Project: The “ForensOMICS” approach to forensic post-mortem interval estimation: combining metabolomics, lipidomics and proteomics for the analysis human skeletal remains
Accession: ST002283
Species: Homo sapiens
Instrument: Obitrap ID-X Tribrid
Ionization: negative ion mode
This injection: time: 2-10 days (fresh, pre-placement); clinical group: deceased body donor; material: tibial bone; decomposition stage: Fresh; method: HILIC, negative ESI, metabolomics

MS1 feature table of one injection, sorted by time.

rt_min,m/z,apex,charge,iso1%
1.76,480.244,5.2e4,-,-
1.76,622.353,4.8e4,-,-
1.76,387.223,4.7e4,-,-
1.76,498.255,4.6e4,-,-
1.76,380.192,4.6e4,-,-
1.76,447.222,4.6e4,-,-
1.76,426.270,4.6e4,-,-
1.76,428.249,4.4e4,-,-
1.76,446.222,4.4e4,-,-
1.76,386.203,4.4e4,-,-
1.76,391.195,4.3e4,-,-
1.76,411.222,4.2e4,-,-
1.76,368.228,4.2e4,-,-
1.76,408.186,4.1e4,-,-
1.76,403.218,4.1e4,-,-
1.76,416.249,4.0e4,-,-
1.76,369.262,4.0e4,-,-
1.76,394.207,3.8e4,-,-
1.76,585.323,3.7e4,-,-
1.76,636.365,3.7e4,-,-
1.76,464.249,3.6e4,-,-
1.76,457.227,3.5e4,-,-
1.76,487.287,3.5e4,-,-
1.76,400.116,3.4e4,-,-
1.76,492.244,3.4e4,-,-
1.76,363.165,3.1e4,-,-
1.76,551.318,3.1e4,-,-
1.77,384.248,1.3e5,-,-
1.77,373.207,9.4e4,-,-
1.77,399.223,9.0e4,-,-
1.77,509.271,9.0e4,-,-
1.77,414.234,7.0e4,-,-
1.77,388.218,6.0e4,-,-
1.77,452.249,5.1e4,-,-
1.77,497.332,4.9e4,-,-
1.77,585.360,4.8e4,-,-
1.77,400.218,4.5e4,-,-
1.77,612.950,4.3e4,-,-
1.77,445.227,4.3e4,-,-
1.77,424.254,4.1e4,-,-
1.77,377.181,3.9e4,-,-
1.77,482.296,3.5e4,-,-
1.78,355.197,1.4e5,-,-
1.78,369.212,1.3e5,-,-
1.78,413.238,9.1e4,-,-
1.78,470.260,7.7e4,-,-
1.78,415.217,6.9e4,-,-
1.78,387.186,5.9e4,-,-
1.78,430.265,5.6e4,-,-
1.78,365.181,4.4e4,-,-
1.78,461.241,4.2e4,-,-
1.78,377.193,4.0e4,-,-
1.78,493.277,3.3e4,-,-
1.78,484.276,3.2e4,-,-
1.78,447.258,3.1e4,-,-
1.79,444.281,1.0e5,-,-
1.79,724.869,8.5e4,-,-
1.79,429.233,8.2e4,-,-
1.79,856.032,8.0e4,-,-
1.79,397.207,7.5e4,-,-
1.79,367.233,7.3e4,-,-
1.79,537.302,6.4e4,-,-
1.79,366.142,6.4e4,-,-
1.79,472.276,6.1e4,-,-
1.79,442.265,5.9e4,-,-
1.79,407.205,5.7e4,-,-
1.79,498.291,4.8e4,-,-
1.79,568.306,4.6e4,-,-
1.79,500.271,4.1e4,-,-
1.79,443.212,4.0e4,-,-
1.79,512.269,4.0e4,-,-
1.79,436.019,3.7e4,-,-
1.79,358.196,3.5e4,-,-
1.79,571.346,3.3e4,-,-
1.80,397.243,9.9e4,-,-
1.80,855.029,8.6e4,-,-
1.80,513.270,7.5e4,-,-
1.80,487.255,6.6e4,-,-
1.80,375.273,6.2e4,-,-
1.80,569.100,6.1e4,-,-
1.80,365.217,5.1e4,-,-
1.80,653.061,4.9e4,-,-
1.80,474.851,4.8e4,-,-
1.80,558.999,4.5e4,-,-
1.80,553.069,4.4e4,-,-
1.80,807.214,4.0e4,-,-
1.80,454.301,3.4e4,-,-
1.80,973.070,3.4e4,-,-
1.81,415.254,1.1e5,-,-
1.81,501.113,1.0e5,-,-
1.81,420.281,9.1e4,-,-
1.81,892.791,9.1e4,-,-
1.81,733.339,9.0e4,-,-
1.81,500.307,7.8e4,-,-
1.81,443.249,7.5e4,-,-
1.81,530.864,7.4e4,-,-
1.81,454.265,6.2e4,-,-
1.81,876.817,6.0e4,-,-
1.81,368.032,5.2e4,-,-
1.81,1044.739,4.9e4,-,-
1.81,515.181,4.8e4,-,-
1.81,459.243,4.5e4,-,-
1.81,396.259,4.4e4,-,-
1.81,457.264,4.3e4,-,-
1.81,944.804,4.2e4,-,-
1.81,501.270,4.1e4,-,-
1.81,419.205,3.8e4,-,-
1.81,519.981,3.6e4,-,-
1.81,610.354,3.6e4,-,-
1.81,409.221,3.5e4,-,-
1.81,400.202,3.2e4,-,-
1.82,656.882,1.4e5,-,-
1.82,433.126,1.3e5,-,-
1.82,808.830,1.1e5,-,-
1.82,427.254,9.2e4,-,-
1.82,472.312,8.1e4,-,-
1.82,383.228,7.6e4,-,-
1.82,401.121,7.1e4,-,-
1.82,394.890,6.5e4,3,93
1.82,462.877,6.1e4,-,-
1.82,960.778,5.3e4,-,-
1.82,403.208,5.3e4,-,-
1.82,662.828,5.2e4,-,-
1.82,499.187,4.8e4,-,-
1.82,406.864,4.7e4,-,-
1.82,757.821,4.6e4,-,-
1.82,425.237,4.5e4,-,-
1.82,719.090,4.4e4,-,-
1.82,417.095,4.3e4,-,-
1.82,643.440,4.1e4,-,-
1.82,582.877,4.1e4,-,-
1.82,560.274,4.0e4,-,-
1.82,395.278,3.9e4,-,-
1.82,363.202,3.7e4,-,-
1.82,637.088,3.7e4,-,-
1.82,354.202,3.6e4,-,-
1.82,469.108,3.5e4,-,-
1.82,557.366,3.4e4,-,-
1.82,508.275,3.2e4,-,-
1.83,463.325,1.3e5,-,-
1.83,583.116,1.3e5,-,-
1.83,431.200,1.1e5,-,-
1.83,363.233,1.0e5,1,23
1.83,487.001,9.6e4,-,-
1.83,369.249,9.0e4,-,-
1.83,559.022,8.9e4,-,-
1.83,381.112,8.7e4,-,-
1.83,615.064,7.8e4,-,-
1.83,651.103,7.4e4,-,-
1.83,571.307,7.3e4,-,-
1.83,493.317,7.3e4,-,-
1.83,580.323,6.9e4,-,-
1.83,517.087,6.8e4,-,-
1.83,435.201,6.7e4,-,-
1.83,924.739,6.6e4,-,-
1.83,547.076,6.3e4,-,-
1.83,565.333,5.9e4,-,-
1.83,528.302,5.8e4,-,-
1.83,480.280,5.5e4,-,-
1.83,514.890,5.3e4,-,-
1.83,413.157,5.0e4,-,-
1.83,371.228,4.9e4,-,-
1.83,871.037,4.5e4,-,-
1.83,830.756,4.1e4,-,-
1.83,801.326,4.1e4,-,-
1.83,819.023,3.9e4,-,-
1.83,586.801,3.7e4,-,-
1.83,485.081,3.6e4,-,-
1.83,583.147,3.5e4,-,-
1.83,441.268,3.3e4,-,-
1.83,594.840,3.2e4,-,-
1.83,462.329,3.1e4,-,-
1.83,734.826,3.1e4,-,-
1.84,387.213,1.1e5,-,-
1.84,387.259,9.8e4,-,-
1.84,785.352,9.8e4,-,-
1.84,364.868,8.4e4,-,-
1.84,741.054,8.3e4,-,-
1.84,449.100,8.0e4,-,-
1.84,570.828,7.8e4,-,-
1.84,443.285,7.5e4,-,-
1.84,598.851,7.2e4,-,-
1.84,502.841,6.9e4,-,-
1.84,690.829,6.6e4,-,-
1.84,361.198,6.4e4,-,-
1.84,470.296,6.3e4,-,-
1.84,395.182,5.6e4,-,-
1.84,385.243,5.6e4,-,-
1.84,887.010,5.5e4,-,-
1.84,803.053,5.4e4,-,-
1.84,872.725,5.3e4,-,-
1.84,442.134,4.8e4,-,-
1.84,422.838,4.4e4,-,-
1.84,455.285,4.3e4,-,-
1.84,668.764,4.0e4,-,-
1.84,546.839,3.9e4,-,-
1.84,869.314,3.7e4,-,-
1.84,373.244,3.6e4,-,-
1.84,531.156,3.5e4,-,-
1.84,425.275,3.2e4,-,-
1.84,490.825,3.0e4,-,-
1.85,840.778,1.5e5,-,-
1.85,599.090,1.3e5,-,-
1.85,584.803,1.3e5,-,-
1.85,856.751,1.0e5,-,-
1.85,735.064,9.0e4,-,-
1.85,378.916,8.9e4,-,-
1.85,908.765,8.5e4,-,-
1.85,447.196,7.3e4,-,-
1.85,447.175,6.6e4,-,-
1.85,363.252,6.4e4,-,-
1.85,806.212,6.4e4,-,-
1.85,473.277,6.3e4,-,-
1.85,441.233,6.1e4,-,-
1.85,463.169,4.9e4,-,-
1.85,751.038,4.8e4,-,-
1.85,746.791,4.7e4,-,-
1.85,585.074,4.4e4,-,-
1.85,383.240,4.4e4,-,-
1.85,458.865,4.0e4,-,-
1.85,397.280,3.9e4,-,-
1.85,455.201,3.7e4,-,-
1.85,479.089,3.5e4,-,-
1.85,362.939,3.4e4,-,-
1.85,762.768,3.3e4,-,-
1.85,361.144,3.2e4,-,-
1.85,380.185,2.9e4,-,-
1.86,720.778,1.5e5,-,-
1.86,824.804,1.4e5,-,-
1.86,788.765,1.3e5,-,-
1.86,652.791,1.1e5,-,-
1.86,379.187,8.4e4,-,-
1.86,804.739,6.4e4,-,-
1.86,842.777,6.4e4,-,-
1.86,453.924,6.3e4,-,-
1.86,396.131,5.0e4,-,-
1.86,446.903,4.9e4,-,-
1.86,940.714,4.8e4,-,-
1.86,722.776,4.8e4,-,-
1.86,1008.700,3.9e4,-,-
1.86,413.275,3.3e4,-,-
1.86,666.838,3.1e4,-,-
1.87,570.323,7.5e4,-,-
1.87,736.752,6.2e4,-,-
1.87,516.816,5.8e4,-,-
1.87,594.377,5.7e4,-,-
1.87,683.050,4.7e4,-,-
1.87,976.751,4.7e4,-,-
1.87,790.764,4.5e4,-,-
1.87,448.829,4.0e4,-,-
1.87,610.816,3.7e4,-,-
1.87,362.238,3.1e4,-,-
1.87,682.812,3.1e4,-,-
1.88,353.198,1.3e5,-,-
1.88,358.073,9.7e4,1,22
1.88,440.995,9.5e4,-,-
1.88,553.371,6.6e4,-,-
1.88,663.394,6.3e4,-,-
1.88,462.160,4.5e4,-,-
1.88,415.290,4.1e4,-,-
1.89,529.304,1.4e5,1,37
1.89,441.250,7.4e4,1,31
1.89,485.277,6.5e4,-,-
1.89,697.066,5.4e4,-,-
1.89,629.079,4.1e4,-,-
1.89,478.851,3.1e4,-,-
1.90,545.118,1.1e5,1,25
1.90,361.165,1.0e5,-,-
1.90,567.320,5.4e4,-,-
1.90,833.041,4.8e4,-,-
1.90,520.649,4.3e4,-,-
1.90,665.119,4.1e4,-,-
1.90,377.139,3.9e4,-,-
1.90,395.165,3.1e4,-,-
1.91,552.367,1.4e5,-,-
1.91,477.131,1.3e5,1,25
1.91,397.224,1.0e5,1,32
1.91,561.092,6.4e4,-,-
1.91,527.268,5.3e4,-,-
1.91,513.993,4.4e4,-,-
1.91,581.401,4.1e4,-,-
1.91,429.151,3.7e4,-,-
1.91,530.148,3.7e4,-,-
1.91,487.294,3.5e4,-,-
1.91,901.027,3.0e4,-,-
1.91,765.053,4.4e4,-,-
1.91,817.067,3.6e4,-,-
1.91,704.508,3.0e4,-,-
1.92,552.333,7.4e4,-,-
1.92,375.160,3.5e4,-,-
1.93,395.242,1.4e5,1,22
1.93,394.173,1.3e5,-,-
1.93,550.355,1.1e5,1,38
1.93,802.476,1.1e5,1,72
1.93,529.144,1.0e5,-,-
1.93,613.105,9.3e4,-,-
1.93,749.079,5.6e4,-,-
1.93,681.092,5.3e4,-,-
1.93,597.131,5.2e4,-,-
1.93,520.344,3.9e4,1,47
1.93,600.372,3.8e4,-,-
1.93,566.328,3.3e4,-,-
1.93,790.476,3.2e4,-,-
1.93,596.394,3.1e4,-,-
1.94,402.136,1.5e5,1,28
1.94,418.131,9.3e4,1,35
1.94,572.392,9.2e4,1,38
1.94,483.299,8.7e4,1,38
1.94,554.330,8.6e4,-,-
1.94,588.305,7.7e4,-,-
1.94,604.398,7.4e4,1,42
1.94,657.456,6.7e4,1,37
1.94,359.185,6.5e4,-,-
1.94,980.976,4.8e4,-,-
1.94,411.239,3.4e4,-,-
1.94,357.150,3.2e4,-,-
1.94,618.359,3.1e4,-,-
1.94,829.500,3.0e4,1,70
1.94,624.319,2.9e4,-,-
1.95,556.397,1.3e5,1,50
1.95,536.371,8.9e4,1,31
1.95,403.188,3.1e4,-,-
1.96,371.064,1.2e5,1,31
1.96,564.370,1.1e5,1,40
1.96,580.397,9.2e4,-,-
1.96,373.201,8.2e4,-,-
1.96,644.414,7.7e4,1,55
1.96,507.271,4.8e4,-,-
1.96,610.355,4.7e4,-,-
1.96,651.501,3.3e4,1,66
1.97,515.325,1.5e5,1,42
1.97,748.431,1.4e5,1,53
1.97,387.284,1.4e5,1,24
1.97,540.403,7.5e4,1,40
1.97,447.062,4.6e4,-,-
1.97,564.402,4.4e4,-,-
1.97,610.390,3.8e4,-,-
1.97,745.395,3.7e4,-,-
1.98,423.159,1.3e5,1,26
1.98,439.352,1.1e5,1,30
1.98,367.229,1.1e5,1,19
1.98,582.413,7.0e4,-,-
1.98,594.360,6.1e4,-,-
1.98,624.369,5.1e4,-,-
1.98,628.419,4.1e4,1,63
1.98,612.370,3.9e4,-,-
1.98,774.447,3.7e4,-,-
1.98,560.373,3.6e4,-,-
1.98,398.156,3.4e4,-,-
1.98,785.557,3.4e4,-,-
1.98,607.418,3.3e4,-,-
1.98,580.361,3.3e4,-,-
1.98,598.409,3.2e4,-,-
1.98,804.488,3.0e4,-,-
1.98,751.573,3.0e4,-,-
1.99,525.310,1.3e5,1,43
1.99,511.330,1.3e5,1,35
1.99,608.375,8.5e4,1,36
1.99,559.133,7.3e4,1,30
1.99,499.330,5.0e4,-,-
1.99,611.146,4.2e4,-,-
1.99,703.424,4.0e4,-,-
2.00,475.172,1.3e5,1,25
2.00,582.338,8.1e4,-,-
2.00,543.160,7.7e4,1,26
2.00,491.146,7.1e4,1,29
2.00,541.340,6.8e4,-,-
2.00,671.472,6.6e4,1,38
2.00,627.121,6.0e4,-,-
2.01,452.276,1.2e5,1,25
2.01,509.315,9.2e4,1,47
2.01,551.325,6.7e4,-,-
2.01,606.414,6.4e4,-,-
2.01,417.208,5.5e4,-,-
2.01,606.359,5.0e4,1,39
2.01,695.108,4.6e4,-,-
2.01,539.325,4.0e4,-,-
2.01,590.321,4.0e4,-,-
2.01,679.134,3.5e4,-,-
2.01,596.376,3.2e4,-,-
2.01,380.146,3.0e4,-,-
2.02,637.487,4.0e4,-,-
2.02,485.067,3.7e4,-,-
2.02,672.444,3.3e4,-,-
2.02,533.314,3.0e4,-,-
2.03,426.135,7.7e4,1,32
2.03,626.386,7.3e4,1,35
2.03,656.450,3.6e4,-,-
2.04,585.366,1.4e5,1,31
2.04,381.229,1.3e5,1,23
2.04,478.292,9.0e4,1,25
2.04,381.245,6.7e4,-,-
2.04,413.252,4.9e4,-,-
2.04,386.104,4.2e4,-,-
2.04,716.442,3.7e4,-,-
2.04,709.450,3.3e4,-,-
2.04,600.424,3.2e4,-,-
2.05,543.356,8.6e4,1,40
2.05,597.367,5.3e4,-,-
2.05,388.250,4.9e4,1,38
